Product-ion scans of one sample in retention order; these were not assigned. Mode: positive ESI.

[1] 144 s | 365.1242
ProductMz | INTENSITY
:-: | :-:
78.0426 | 72
135.0472 | 80
160.0301 | 70
249.9184 | 87
291.0827 | 73
314.0392 | 100
332.1111 | 27
342.8681 | 47
344.9351 | 77
357.0875 | 23
359.2571 | 50

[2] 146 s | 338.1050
ProductMz | INTENSITY
:-: | :-:
154.0221 | 46
156.0916 | 12
177.9892 | 33
245.0154 | 36
245.9946 | 43
259.8675 | 59
259.9027 | 47
276.9058 | 74
313.0138 | 45
319.1745 | 55
322.3257 | 41
322.9012 | 42
338.1051 | 100

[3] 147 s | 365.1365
ProductMz | INTENSITY
:-: | :-:
130.8432 | 19
130.9571 | 16
180.0451 | 7
239.1318 | 21
243.0225 | 15
250.0414 | 22
256.9879 | 30
284.9690 | 20
285.2950 | 23
294.9397 | 19
319.6549 | 7
363.2751 | 21
365.1317 | 100

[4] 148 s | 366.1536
ProductMz | INTENSITY
:-: | :-:
154.0989 | 71
231.0603 | 44
233.1830 | 100
237.0467 | 88
243.0910 | 37
251.1255 | 71
288.0790 | 77
293.9598 | 73
294.7794 | 12
297.9145 | 88
305.0647 | 58
341.9665 | 54

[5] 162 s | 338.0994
ProductMz | INTENSITY
:-: | :-:
173.0921 | 74
188.9879 | 63
195.0305 | 75
195.1000 | 58
216.8829 | 96
225.1142 | 67
227.0804 | 100
228.0863 | 79
229.1095 | 91
271.1562 | 61
291.0724 | 84
297.8760 | 65
319.6723 | 68
336.1312 | 88

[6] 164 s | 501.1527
ProductMz | INTENSITY
:-: | :-:
163.0712 | 21
185.0769 | 21
189.1443 | 20
237.0743 | 18
253.1134 | 22
257.1413 | 22
259.0695 | 20
283.1402 | 22
289.0392 | 19
303.1107 | 18
311.1366 | 18
313.1692 | 21
313.2044 | 19
501.1557 | 100

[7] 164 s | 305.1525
ProductMz | INTENSITY
:-: | :-:
88.0113 | 22
136.0486 | 17
137.0580 | 17
138.0618 | 20
153.0654 | 17
196.0162 | 19
196.0998 | 20
214.9969 | 20
218.0633 | 17
260.9984 | 20
261.9543 | 17
266.0777 | 23
285.2886 | 17
305.1563 | 100

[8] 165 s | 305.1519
ProductMz | INTENSITY
:-: | :-:
122.0378 | 52
137.0580 | 100
138.0658 | 50
138.1577 | 54
144.1400 | 38
151.0724 | 30
155.9377 | 58
159.0952 | 63
169.0678 | 40
177.0957 | 30
230.2200 | 52
272.1377 | 48
283.9891 | 46
303.1349 | 50

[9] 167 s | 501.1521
ProductMz | INTENSITY
:-: | :-:
94.0067 | 10
149.0800 | 11
153.0085 | 15
154.0245 | 13
156.0766 | 14
163.0404 | 12
197.0231 | 14
206.0503 | 10
297.1346 | 13
346.0376 | 12
353.1941 | 10
459.1082 | 10
491.0286 | 13
501.1579 | 100

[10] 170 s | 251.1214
ProductMz | INTENSITY
:-: | :-:
109.0707 | 14
133.1023 | 9
162.9009 | 13
183.0704 | 12
189.1278 | 13
193.9677 | 9
204.0754 | 13
221.1277 | 15
229.0737 | 12
231.0632 | 14
232.9307 | 9
236.0701 | 9
249.1106 | 17
251.1231 | 100

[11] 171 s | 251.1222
ProductMz | INTENSITY
:-: | :-:
133.0702 | 12
137.0533 | 6
179.0664 | 12
205.1401 | 10
207.0689 | 12
208.0697 | 10
209.0153 | 18
217.1032 | 12
221.0448 | 12
234.0804 | 16
238.9134 | 15
246.8822 | 11
249.1103 | 11
251.1254 | 100

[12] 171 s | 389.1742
ProductMz | INTENSITY
:-: | :-:
118.0385 | 34
118.9637 | 37
131.0870 | 34
167.0705 | 34
167.1400 | 34
180.1521 | 41
225.1474 | 34
250.0730 | 33
355.8404 | 33
368.0939 | 31
371.2242 | 100
381.1724 | 32
387.1724 | 31
389.1770 | 67

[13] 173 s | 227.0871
ProductMz | INTENSITY
:-: | :-:
109.0277 | 34
110.0395 | 38
135.0383 | 37
149.0901 | 36
149.1314 | 45
153.0532 | 42
178.0586 | 39
179.0320 | 44
185.9227 | 36
195.0672 | 36
209.0743 | 35
209.1681 | 37
225.1085 | 100
225.1483 | 35

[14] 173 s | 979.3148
ProductMz | INTENSITY
:-: | :-:
143.0644 | 12
181.0456 | 12
224.2674 | 14
273.7787 | 12
283.0441 | 13
320.1075 | 13
331.0645 | 18
372.1417 | 13
482.5674 | 15
501.1570 | 100
502.1531 | 30
631.1173 | 12
667.2003 | 13
878.7111 | 15

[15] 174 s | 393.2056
ProductMz | INTENSITY
:-: | :-:
140.0497 | 33
180.0586 | 33
188.1683 | 33
195.9743 | 31
216.1043 | 45
250.0762 | 44
281.1384 | 31
315.1093 | 37
351.0732 | 34
362.1079 | 32
391.1381 | 34
391.1736 | 39
391.2838 | 40
393.2089 | 100

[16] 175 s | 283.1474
ProductMz | INTENSITY
:-: | :-:
103.1096 | 69
129.0688 | 65
195.1697 | 42
223.0984 | 51
236.1769 | 44
243.1249 | 40
249.1483 | 54
251.0862 | 68
263.0859 | 52
265.1140 | 67
265.1400 | 51
266.1391 | 48
267.0751 | 61
281.1319 | 100

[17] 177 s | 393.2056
ProductMz | INTENSITY
:-: | :-:
149.0388 | 26
171.0792 | 28
217.1030 | 25
220.1046 | 27
241.0716 | 27
284.1296 | 26
289.1776 | 33
290.0413 | 32
302.0750 | 24
311.7790 | 27
324.1794 | 24
345.1017 | 24
377.3154 | 30
393.2092 | 100

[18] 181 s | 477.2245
ProductMz | INTENSITY
:-: | :-:
109.1228 | 17
148.0712 | 19
209.0862 | 17
233.1102 | 14
235.0928 | 17
265.1275 | 14
267.0919 | 24
297.1615 | 20
315.1273 | 14
376.1148 | 16
417.1720 | 16
459.2885 | 30
461.2912 | 15
477.2277 | 100

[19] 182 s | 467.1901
ProductMz | INTENSITY
:-: | :-:
121.9434 | 29
123.0404 | 27
153.1246 | 24
167.1016 | 22
192.0710 | 25
207.0806 | 23
269.1451 | 30
272.1214 | 25
277.1184 | 25
281.1855 | 29
323.1488 | 35
373.1484 | 29
465.1853 | 25
467.1887 | 100

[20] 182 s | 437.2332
ProductMz | INTENSITY
:-: | :-:
155.0666 | 15
172.0833 | 21
223.1482 | 16
233.0829 | 17
243.1316 | 16
265.1048 | 19
265.1469 | 15
294.1136 | 21
305.1032 | 25
328.1160 | 30
352.1298 | 23
422.1954 | 15
435.2343 | 20
437.2397 | 100

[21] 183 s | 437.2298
ProductMz | INTENSITY
:-: | :-:
147.9913 | 22
148.9031 | 22
155.0369 | 26
214.7987 | 42
244.0635 | 24
251.1352 | 23
252.1456 | 22
253.1294 | 24
296.1447 | 27
300.0933 | 24
413.1450 | 28
417.1680 | 28
435.2303 | 26
437.2349 | 100

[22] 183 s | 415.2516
ProductMz | INTENSITY
:-: | :-:
95.0907 | 28
177.1091 | 32
252.1266 | 30
255.0457 | 29
271.0882 | 31
274.1675 | 32
281.1494 | 32
306.0705 | 27
379.2209 | 28
408.1678 | 36
412.7203 | 32
413.1126 | 28
413.2055 | 38
415.2506 | 100

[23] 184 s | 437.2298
ProductMz | INTENSITY
:-: | :-:
109.8809 | 17
217.0916 | 20
219.1375 | 22
295.1623 | 15
305.1169 | 30
342.0880 | 17
344.0972 | 20
357.3441 | 19
388.3641 | 17
412.6877 | 16
420.6833 | 18
421.1815 | 20
435.2175 | 16
437.2344 | 100

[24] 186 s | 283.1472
ProductMz | INTENSITY
:-: | :-:
97.0669 | 67
109.0332 | 54
125.1265 | 56
130.0408 | 49
154.0914 | 64
179.0158 | 55
196.0690 | 54
202.1068 | 50
209.0872 | 58
236.8015 | 60
243.1374 | 55
261.2652 | 61
265.1376 | 77
281.1357 | 100

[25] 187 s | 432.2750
ProductMz | INTENSITY
:-: | :-:
93.8582 | 19
159.0698 | 19
167.0395 | 17
216.1274 | 16
219.0517 | 16
221.1363 | 16
252.1323 | 18
266.0546 | 18
291.1270 | 17
381.1837 | 17
413.2653 | 15
415.2552 | 100
416.2596 | 32
430.2070 | 26

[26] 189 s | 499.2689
ProductMz | INTENSITY
:-: | :-:
181.0452 | 79
181.0515 | 47
197.9771 | 48
240.1517 | 48
246.0635 | 52
271.0920 | 72
277.1048 | 47
287.1486 | 46
305.1636 | 49
325.0891 | 62
345.0724 | 54
395.1396 | 51
416.9681 | 48
499.2678 | 100

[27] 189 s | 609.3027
ProductMz | INTENSITY
:-: | :-:
169.1039 | 30
185.0930 | 32
244.0258 | 29
267.1483 | 46
350.9761 | 29
351.2111 | 29
353.1945 | 33
365.1258 | 29
367.2161 | 31
369.2365 | 29
437.2499 | 32
501.1410 | 33
596.1630 | 31
609.3110 | 100

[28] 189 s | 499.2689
ProductMz | INTENSITY
:-: | :-:
90.1017 | 62
133.0839 | 46
137.0601 | 52
155.0778 | 100
181.0454 | 84
199.1003 | 48
247.0291 | 50
249.1107 | 46
265.1594 | 54
281.1516 | 50
305.1597 | 79
350.1921 | 66
422.2110 | 54
499.2653 | 58

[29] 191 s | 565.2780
ProductMz | INTENSITY
:-: | :-:
99.0515 | 12
178.0847 | 10
214.0520 | 10
217.1058 | 19
221.1541 | 10
251.1219 | 11
267.1562 | 15
307.1292 | 11
323.1636 | 11
323.2231 | 10
337.0963 | 11
411.1397 | 10
563.2395 | 10
565.2809 | 100

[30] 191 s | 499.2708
ProductMz | INTENSITY
:-: | :-:
84.0168 | 23
131.0663 | 24
140.0448 | 43
181.0774 | 23
193.0814 | 23
200.1067 | 23
231.1174 | 24
261.1009 | 42
287.1435 | 34
327.1942 | 23
331.1761 | 25
349.1808 | 34
497.2290 | 23
499.2758 | 100

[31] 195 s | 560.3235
ProductMz | INTENSITY
:-: | :-:
100.8686 | 30
137.0558 | 27
221.1457 | 27
305.1623 | 26
307.6708 | 26
309.2018 | 23
344.1046 | 23
388.6703 | 28
393.2157 | 24
431.2530 | 24
470.1221 | 29
543.2997 | 100
544.2992 | 56
558.1545 | 25

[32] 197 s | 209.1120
ProductMz | INTENSITY
:-: | :-:
99.0575 | 100
133.0977 | 80
151.1089 | 71
153.0973 | 68
161.0621 | 77
163.1092 | 64
165.0520 | 75
165.1236 | 96
166.0815 | 75
173.1369 | 62
183.1323 | 84
193.0872 | 68
207.1004 | 91
207.1347 | 64

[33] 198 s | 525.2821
ProductMz | INTENSITY
:-: | :-:
105.0753 | 9
137.0532 | 10
149.1531 | 9
155.0564 | 9
163.0714 | 10
185.0875 | 10
190.0925 | 9
219.1027 | 11
275.0774 | 9
283.1536 | 20
306.0247 | 9
327.1549 | 26
343.1007 | 15
525.2875 | 100

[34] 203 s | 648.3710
ProductMz | INTENSITY
:-: | :-:
181.0448 | 51
285.1442 | 20
307.1523 | 32
356.1562 | 18
365.2016 | 18
369.2153 | 19
375.2082 | 18
565.6846 | 22
611.8410 | 18
631.3495 | 47
632.3556 | 26
634.3566 | 20
645.6911 | 25
648.3785 | 100

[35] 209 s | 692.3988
ProductMz | INTENSITY
:-: | :-:
197.1207 | 89
200.0630 | 88
267.1561 | 93
285.1266 | 93
325.2119 | 96
382.1866 | 98
405.7132 | 84
409.2008 | 91
427.2188 | 86
437.7279 | 86
508.1599 | 91
639.2669 | 84
668.0674 | 100
674.2706 | 88

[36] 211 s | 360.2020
ProductMz | INTENSITY
:-: | :-:
111.0423 | 38
123.0489 | 24
133.0855 | 30
155.0985 | 25
219.1238 | 45
221.1363 | 32
227.1705 | 22
241.1349 | 24
263.1463 | 28
330.9479 | 23
342.0910 | 24
349.1781 | 39
357.7148 | 25
360.2064 | 100

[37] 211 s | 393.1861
ProductMz | INTENSITY
:-: | :-:
107.0656 | 18
133.0858 | 19
167.1064 | 18
171.0870 | 18
205.1057 | 18
227.1405 | 19
230.1139 | 19
238.1969 | 22
252.1101 | 21
258.1025 | 17
263.1440 | 27
289.9260 | 17
391.1678 | 25
393.1890 | 100

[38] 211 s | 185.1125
ProductMz | INTENSITY
:-: | :-:
123.0821 | 12
124.0822 | 25
125.0663 | 10
125.9927 | 31
127.0754 | 17
141.9616 | 25
154.0715 | 41
156.1338 | 21
156.8634 | 28
159.9748 | 25
163.1116 | 25
172.9378 | 38
180.0851 | 30
185.1129 | 100

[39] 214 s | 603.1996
ProductMz | INTENSITY
:-: | :-:
137.9940 | 18
145.0615 | 19
174.1022 | 24
209.0427 | 20
227.0574 | 22
243.1345 | 22
310.0948 | 17
331.1404 | 19
404.2042 | 18
415.1693 | 18
415.1827 | 22
512.6172 | 21
600.8038 | 22
603.2023 | 100

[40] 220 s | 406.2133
ProductMz | INTENSITY
:-: | :-:
136.0833 | 19
181.0439 | 18
188.1000 | 18
199.1270 | 22
287.0594 | 19
325.1730 | 29
370.2407 | 19
387.1997 | 18
389.1972 | 29
395.2224 | 38
395.7263 | 21
403.8427 | 19
404.2107 | 33
406.2186 | 100

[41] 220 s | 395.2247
ProductMz | INTENSITY
:-: | :-:
119.0483 | 35
139.0786 | 31
155.0044 | 33
171.8873 | 31
188.1027 | 35
207.1387 | 30
208.0983 | 30
210.1117 | 36
244.1782 | 41
362.2252 | 34
384.3147 | 37
392.7575 | 38
393.2019 | 52
395.2256 | 100

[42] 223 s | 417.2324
ProductMz | INTENSITY
:-: | :-:
158.0853 | 17
167.0760 | 17
191.0739 | 19
195.0590 | 20
209.1107 | 19
210.1199 | 32
221.1370 | 18
233.0793 | 51
257.1673 | 19
276.1549 | 18
363.1623 | 19
383.1966 | 19
397.1133 | 19
415.2141 | 100

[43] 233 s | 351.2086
ProductMz | INTENSITY
:-: | :-:
83.1018 | 32
107.0884 | 32
205.1173 | 29
208.1185 | 30
278.1195 | 31
293.1684 | 32
298.1170 | 37
313.1971 | 33
317.1369 | 34
324.7281 | 32
335.1854 | 32
344.7618 | 31
349.1552 | 37
349.1962 | 100

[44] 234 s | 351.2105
ProductMz | INTENSITY
:-: | :-:
82.8896 | 13
178.0583 | 9
185.0956 | 10
189.0620 | 14
204.0979 | 10
218.0954 | 12
235.0878 | 12
236.1004 | 10
255.1755 | 10
266.0125 | 10
309.2083 | 10
327.4055 | 13
349.2042 | 15
351.2130 | 100

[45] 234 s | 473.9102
ProductMz | INTENSITY
:-: | :-:
113.0601 | 10
132.1212 | 10
141.0383 | 10
233.0916 | 10
350.1822 | 11
380.8730 | 10
393.2044 | 11
413.8443 | 10
442.9827 | 12
466.9171 | 14
467.9100 | 10
471.9055 | 30
472.2470 | 19
473.9146 | 100

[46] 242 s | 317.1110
ProductMz | INTENSITY
:-: | :-:
128.9898 | 26
133.0885 | 23
149.0601 | 26
150.0648 | 22
219.0724 | 24
223.8351 | 27
251.0811 | 23
257.0642 | 27
274.1736 | 22
291.0151 | 22
291.0387 | 23
298.2166 | 28
301.2075 | 29
317.1137 | 100

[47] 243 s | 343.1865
ProductMz | INTENSITY
:-: | :-:
105.0346 | 85
107.0485 | 100
131.0528 | 83
133.0632 | 85
133.1436 | 93
135.0521 | 82
147.0829 | 78
155.1084 | 91
157.1054 | 94
199.0623 | 78
211.0691 | 93
290.1838 | 80
307.1528 | 89
333.1279 | 87

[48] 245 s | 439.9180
ProductMz | INTENSITY
:-: | :-:
165.0903 | 62
166.0918 | 69
199.1242 | 55
203.0786 | 64
237.1661 | 55
245.1184 | 54
264.1008 | 55
276.1547 | 57
346.2084 | 65
393.2134 | 61
433.2388 | 59
437.2445 | 100
438.2524 | 92
438.2939 | 65

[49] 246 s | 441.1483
ProductMz | INTENSITY
:-: | :-:
129.0938 | 27
133.0863 | 38
144.0754 | 49
155.0987 | 27
180.9598 | 29
216.0312 | 24
269.0533 | 24
363.2223 | 32
381.9034 | 24
389.2449 | 29
421.2242 | 28
439.1866 | 26
439.2257 | 49
441.1499 | 100

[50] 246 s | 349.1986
ProductMz | INTENSITY
:-: | :-:
114.8939 | 14
130.9936 | 15
141.0668 | 14
211.1319 | 13
213.0604 | 15
221.1662 | 13
235.0925 | 16
251.1223 | 14
311.2208 | 14
313.1690 | 13
335.8801 | 14
340.2643 | 14
347.1861 | 25
349.2016 | 100

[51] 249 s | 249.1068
ProductMz | INTENSITY
:-: | :-:
105.0672 | 10
110.0476 | 9
117.0501 | 11
151.0697 | 10
177.0080 | 10
191.1090 | 12
197.0818 | 14
199.0510 | 11
200.0801 | 11
209.1101 | 9
228.0774 | 9
236.1279 | 12
247.1360 | 12
249.1082 | 100

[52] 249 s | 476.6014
ProductMz | INTENSITY
:-: | :-:
91.9264 | 44
111.0689 | 40
143.0926 | 39
161.1197 | 43
168.0958 | 43
199.1218 | 85
210.1129 | 41
221.1403 | 69
243.1538 | 94
249.1042 | 40
265.1666 | 100
279.8247 | 47
298.1682 | 53
375.1649 | 40

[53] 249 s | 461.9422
ProductMz | INTENSITY
:-: | :-:
131.0869 | 51
149.0947 | 51
175.2172 | 55
177.1117 | 55
234.0892 | 54
235.1380 | 54
243.1508 | 71
279.8447 | 75
293.1306 | 50
307.1641 | 100
309.1767 | 88
320.1744 | 58
446.7482 | 55
455.2356 | 58

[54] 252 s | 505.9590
ProductMz | INTENSITY
:-: | :-:
77.0315 | 53
133.0842 | 62
177.1121 | 61
199.1218 | 100
221.1340 | 78
243.1494 | 99
265.1658 | 79
294.8319 | 53
309.1865 | 80
331.2163 | 54
485.7597 | 54
498.6098 | 89
504.3018 | 94
505.9623 | 72

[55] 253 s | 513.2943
ProductMz | INTENSITY
:-: | :-:
144.0776 | 62
209.1618 | 59
215.1220 | 72
221.1333 | 87
223.1684 | 59
232.1230 | 61
253.1006 | 58
257.8147 | 66
320.6874 | 64
346.2116 | 59
494.2712 | 69
497.2831 | 71
511.2921 | 80
511.6194 | 100

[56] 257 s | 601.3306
ProductMz | INTENSITY
:-: | :-:
151.0332 | 39
192.0735 | 35
221.1366 | 46
237.1692 | 37
279.1463 | 37
365.1341 | 44
393.1601 | 36
395.0370 | 36
409.1209 | 36
497.2856 | 39
572.6692 | 42
599.2506 | 42
599.6857 | 43
601.3367 | 100

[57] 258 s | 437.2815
ProductMz | INTENSITY
:-: | :-:
129.0576 | 33
136.0485 | 41
145.1237 | 31
207.1347 | 42
221.1365 | 35
250.1579 | 32
254.1465 | 34
265.1466 | 31
315.2435 | 32
315.3848 | 31
402.0299 | 32
421.2128 | 35
434.9720 | 44
435.2407 | 100

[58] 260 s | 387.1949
ProductMz | INTENSITY
:-: | :-:
114.0231 | 62
123.0514 | 76
125.0621 | 66
157.0183 | 66
164.0794 | 61
167.0784 | 61
231.8750 | 62
239.1352 | 68
247.1328 | 62
316.2342 | 69
371.1441 | 65
371.2131 | 64
385.2043 | 65
387.1961 | 100

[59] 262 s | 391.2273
ProductMz | INTENSITY
:-: | :-:
97.1180 | 27
155.1113 | 30
165.0906 | 27
193.1179 | 30
245.1351 | 39
277.1318 | 30
283.1461 | 27
299.1838 | 27
331.1516 | 27
355.2105 | 39
373.2242 | 100
374.2252 | 29
389.1955 | 53
389.2133 | 30

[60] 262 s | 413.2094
ProductMz | INTENSITY
:-: | :-:
115.0414 | 77
128.0581 | 77
151.0701 | 79
167.0451 | 77
193.1290 | 86
196.1251 | 74
209.1481 | 76
318.1805 | 84
340.1400 | 77
397.2242 | 90
411.1610 | 89
411.1971 | 79
411.2330 | 81
411.2802 | 100

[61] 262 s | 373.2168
ProductMz | INTENSITY
:-: | :-:
95.0849 | 43
167.1017 | 33
198.1873 | 68
198.2128 | 43
214.1283 | 39
242.2075 | 37
251.1573 | 42
269.0962 | 43
286.9926 | 37
298.1897 | 38
339.1239 | 34
339.1789 | 38
367.1366 | 36
373.2179 | 100

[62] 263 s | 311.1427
ProductMz | INTENSITY
:-: | :-:
112.0782 | 33
121.0986 | 31
127.0733 | 31
133.1024 | 37
139.1209 | 34
141.0195 | 35
171.0560 | 34
209.1190 | 31
234.1292 | 42
292.2151 | 49
297.1557 | 37
308.1980 | 37
309.1471 | 40
311.1447 | 100

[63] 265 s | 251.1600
ProductMz | INTENSITY
:-: | :-:
116.9210 | 12
118.0515 | 9
135.9534 | 12
139.0293 | 10
155.1061 | 10
173.2077 | 12
193.0568 | 10
207.1062 | 10
213.0779 | 10
217.1208 | 12
234.1596 | 10
238.9558 | 11
249.1454 | 18
251.1615 | 100

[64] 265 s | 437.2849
ProductMz | INTENSITY
:-: | :-:
115.0497 | 15
139.0504 | 20
146.0604 | 13
151.0748 | 15
201.1601 | 13
207.1377 | 13
299.0939 | 16
400.2561 | 14
400.2880 | 15
416.1233 | 14
426.4178 | 22
435.2354 | 32
435.2735 | 34
437.2900 | 100

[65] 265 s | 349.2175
ProductMz | INTENSITY
:-: | :-:
150.0612 | 49
159.1152 | 44
169.0729 | 51
175.0804 | 60
212.1143 | 43
268.2313 | 43
276.8100 | 47
278.1196 | 69
293.1617 | 43
294.2088 | 55
297.1830 | 45
306.3313 | 42
331.1439 | 46
347.1800 | 100

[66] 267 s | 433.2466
ProductMz | INTENSITY
:-: | :-:
136.9114 | 43
155.9180 | 42
179.0773 | 49
185.0743 | 45
193.0930 | 43
237.0224 | 42
242.2139 | 43
279.1167 | 40
307.1928 | 40
393.1883 | 49
397.2130 | 43
415.2318 | 74
431.2321 | 83
433.2452 | 100

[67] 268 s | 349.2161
ProductMz | INTENSITY
:-: | :-:
118.1208 | 65
159.1153 | 56
183.1675 | 69
201.1466 | 54
207.1350 | 89
214.1806 | 62
221.0746 | 67
237.1296 | 61
275.1900 | 56
301.8266 | 78
308.6910 | 58
328.1051 | 54
331.2118 | 84
347.1856 | 100

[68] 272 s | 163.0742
ProductMz | INTENSITY
:-: | :-:
105.0323 | 92
105.1058 | 8
106.0352 | 34
135.0820 | 21
143.9534 | 14
145.0636 | 16
158.8489 | 20
163.0745 | 100

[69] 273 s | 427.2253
ProductMz | INTENSITY
:-: | :-:
109.0707 | 12
167.0809 | 14
169.0833 | 13
205.1231 | 12
211.1010 | 12
226.0802 | 11
240.1272 | 12
253.1893 | 12
269.1546 | 13
357.2310 | 11
387.2078 | 12
411.2654 | 11
425.2310 | 13
427.2307 | 100

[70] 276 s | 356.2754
ProductMz | INTENSITY
:-: | :-:
92.8679 | 13
143.1096 | 11
193.0569 | 11
227.0719 | 10
293.0187 | 11
304.1997 | 13
309.1702 | 11
315.1695 | 10
321.1710 | 12
323.0984 | 14
339.1969 | 10
353.2659 | 11
354.2340 | 34
356.2762 | 100

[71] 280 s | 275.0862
ProductMz | INTENSITY
:-: | :-:
81.8797 | 17
97.0276 | 13
98.0596 | 20
104.9732 | 11
128.0758 | 20
130.1383 | 11
135.1165 | 16
171.0220 | 12
196.1302 | 12
214.1132 | 14
237.1383 | 15
252.0786 | 14
257.2485 | 17
275.0854 | 100

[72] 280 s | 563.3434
ProductMz | INTENSITY
:-: | :-:
138.8837 | 68
187.0558 | 67
231.1175 | 70
296.0927 | 74
336.1862 | 64
366.1144 | 68
433.2675 | 72
435.2625 | 74
463.2563 | 74
509.3277 | 74
528.2952 | 64
560.3092 | 74
561.3355 | 93
563.3434 | 100

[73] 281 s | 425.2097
ProductMz | INTENSITY
:-: | :-:
108.0503 | 49
123.0424 | 90
154.1284 | 60
183.0972 | 57
233.0794 | 59
233.1462 | 49
279.1992 | 49
293.2398 | 49
359.2008 | 52
367.2311 | 60
373.2592 | 51
407.2385 | 54
423.2354 | 100
423.2920 | 51

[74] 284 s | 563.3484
ProductMz | INTENSITY
:-: | :-:
231.1150 | 31
235.7953 | 41
254.1470 | 33
291.1481 | 31
350.2090 | 31
384.1633 | 30
427.1586 | 30
436.3106 | 36
438.1127 | 34
477.3048 | 34
501.3023 | 31
553.7435 | 32
554.6618 | 33
561.3404 | 100

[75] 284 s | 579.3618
ProductMz | INTENSITY
:-: | :-:
99.0459 | 62
107.0844 | 64
128.1482 | 75
156.8165 | 75
167.0708 | 62
199.1274 | 63
353.2139 | 72
365.1220 | 68
367.2091 | 61
397.2084 | 67
472.1529 | 61
573.1750 | 79
575.7128 | 61
577.3264 | 100

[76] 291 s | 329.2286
ProductMz | INTENSITY
:-: | :-:
99.0655 | 42
107.0790 | 36
157.1211 | 34
158.1301 | 31
211.1315 | 81
273.1137 | 36
275.1899 | 54
285.2823 | 34
286.1128 | 34
293.2092 | 72
294.1748 | 31
309.2165 | 50
311.2227 | 100
313.2406 | 40

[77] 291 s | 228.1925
ProductMz | INTENSITY
:-: | :-:
109.0995 | 54
149.0608 | 27
152.1114 | 28
158.9746 | 35
175.1476 | 73
193.1553 | 100
194.1596 | 76
195.1337 | 28
211.1155 | 35
211.1357 | 63
211.1661 | 55
226.0114 | 28
226.1401 | 31
228.1939 | 69

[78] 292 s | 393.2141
ProductMz | INTENSITY
:-: | :-:
133.1001 | 86
152.0697 | 69
226.0802 | 69
233.0644 | 100
266.1466 | 78
297.2346 | 68
311.2173 | 69
314.2796 | 86
359.2691 | 69
368.7091 | 80
368.9537 | 78
373.2211 | 71
391.2307 | 88
391.2453 | 68

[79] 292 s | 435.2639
ProductMz | INTENSITY
:-: | :-:
125.0576 | 29
155.0665 | 28
191.1231 | 37
239.1504 | 29
248.1631 | 31
263.1605 | 29
326.8694 | 30
357.8257 | 40
399.2414 | 31
400.2522 | 32
404.1320 | 29
433.2145 | 49
433.2531 | 69
435.2636 | 100

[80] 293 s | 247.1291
ProductMz | INTENSITY
:-: | :-:
117.0697 | 33
130.0887 | 36
135.0546 | 29
149.0124 | 18
194.0178 | 28
206.1679 | 24
208.0984 | 28
245.1094 | 16
245.1374 | 27
247.1280 | 100

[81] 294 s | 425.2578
ProductMz | INTENSITY
:-: | :-:
100.0506 | 20
165.0931 | 21
181.1608 | 18
200.0918 | 18
217.0800 | 17
226.2241 | 17
227.0631 | 18
269.1842 | 17
270.2418 | 43
293.2246 | 20
333.1102 | 17
375.0810 | 19
423.2839 | 17
425.2625 | 100

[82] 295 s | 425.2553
ProductMz | INTENSITY
:-: | :-:
125.0910 | 34
140.0757 | 40
200.0533 | 100
205.0804 | 38
226.2060 | 36
249.1675 | 36
270.2390 | 35
309.1737 | 35
367.2469 | 37
370.2319 | 37
393.0182 | 44
401.7111 | 42
422.3138 | 35
423.2386 | 42

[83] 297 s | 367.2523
ProductMz | INTENSITY
:-: | :-:
111.0798 | 9
130.1252 | 8
157.0685 | 13
163.0309 | 10
169.1225 | 10
203.0422 | 9
213.0058 | 9
227.2134 | 10
325.0726 | 10
328.0444 | 8
344.0832 | 10
365.1359 | 35
365.2345 | 12
367.2566 | 100

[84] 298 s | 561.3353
ProductMz | INTENSITY
:-: | :-:
109.1063 | 68
143.0884 | 75
210.1598 | 72
227.1234 | 82
283.1551 | 72
295.0774 | 74
429.3957 | 78
441.2642 | 71
457.8400 | 78
523.8122 | 70
543.3301 | 86
544.3884 | 78
559.2610 | 99
559.3364 | 100

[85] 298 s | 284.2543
ProductMz | INTENSITY
:-: | :-:
108.0941 | 96
157.8102 | 87
176.1174 | 81
181.1182 | 92
226.2090 | 100
248.2546 | 87
250.0674 | 83
254.2488 | 69
265.1797 | 71
265.2867 | 52
266.2602 | 67
272.1415 | 75
276.1687 | 81
282.1835 | 48

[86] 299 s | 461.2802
ProductMz | INTENSITY
:-: | :-:
109.0002 | 20
119.0855 | 24
173.2106 | 23
187.0617 | 26
209.1221 | 22
226.2150 | 100
281.1831 | 23
288.1536 | 23
291.1209 | 26
328.2440 | 38
429.2532 | 24
445.3370 | 23
459.2351 | 21
459.2775 | 32

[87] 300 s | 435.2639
ProductMz | INTENSITY
:-: | :-:
142.1161 | 41
190.0736 | 38
217.1210 | 57
291.2363 | 54
295.1146 | 50
303.1178 | 38
313.0602 | 52
317.1658 | 55
321.2303 | 44
342.7806 | 47
345.2319 | 43
433.1880 | 38
433.2180 | 39
433.2646 | 100

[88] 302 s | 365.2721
ProductMz | INTENSITY
:-: | :-:
108.0920 | 10
135.0316 | 10
187.1108 | 8
230.1660 | 12
240.2232 | 8
263.2185 | 9
304.0163 | 10
307.2722 | 13
324.2412 | 11
333.1360 | 10
340.0998 | 9
363.1914 | 9
363.2647 | 9
365.2769 | 100

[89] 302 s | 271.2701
ProductMz | INTENSITY
:-: | :-:
159.8771 | 42
165.0242 | 48
177.1622 | 49
192.2146 | 67
207.1095 | 46
211.2113 | 47
227.1233 | 51
229.2218 | 49
233.1895 | 52
240.2268 | 63
241.2299 | 42
247.2269 | 43
251.0691 | 40
251.1922 | 100

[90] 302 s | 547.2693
ProductMz | INTENSITY
:-: | :-:
279.1601 | 90
351.1746 | 79
359.1604 | 92
367.1139 | 100
393.1766 | 72
413.2100 | 72
431.2039 | 85
435.9243 | 85
496.2972 | 70
512.3297 | 70
516.2341 | 87
525.3958 | 74
529.3632 | 72
545.3481 | 98

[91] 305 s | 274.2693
ProductMz | INTENSITY
:-: | :-:
157.0679 | 30
169.1012 | 21
171.1313 | 33
171.1495 | 22
200.0688 | 20
203.0698 | 25
209.9571 | 13
235.1136 | 31
250.1389 | 22
272.2128 | 17
274.2692 | 100

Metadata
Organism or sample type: Homo sapiens
Acquired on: maXis
Clinical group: healthy
Method: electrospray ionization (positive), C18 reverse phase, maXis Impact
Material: skin swab
Extract: ethanol-water (1:1)
Dataset: 3D molecular analysis of skin surface -man -Woman. MS/MS Data
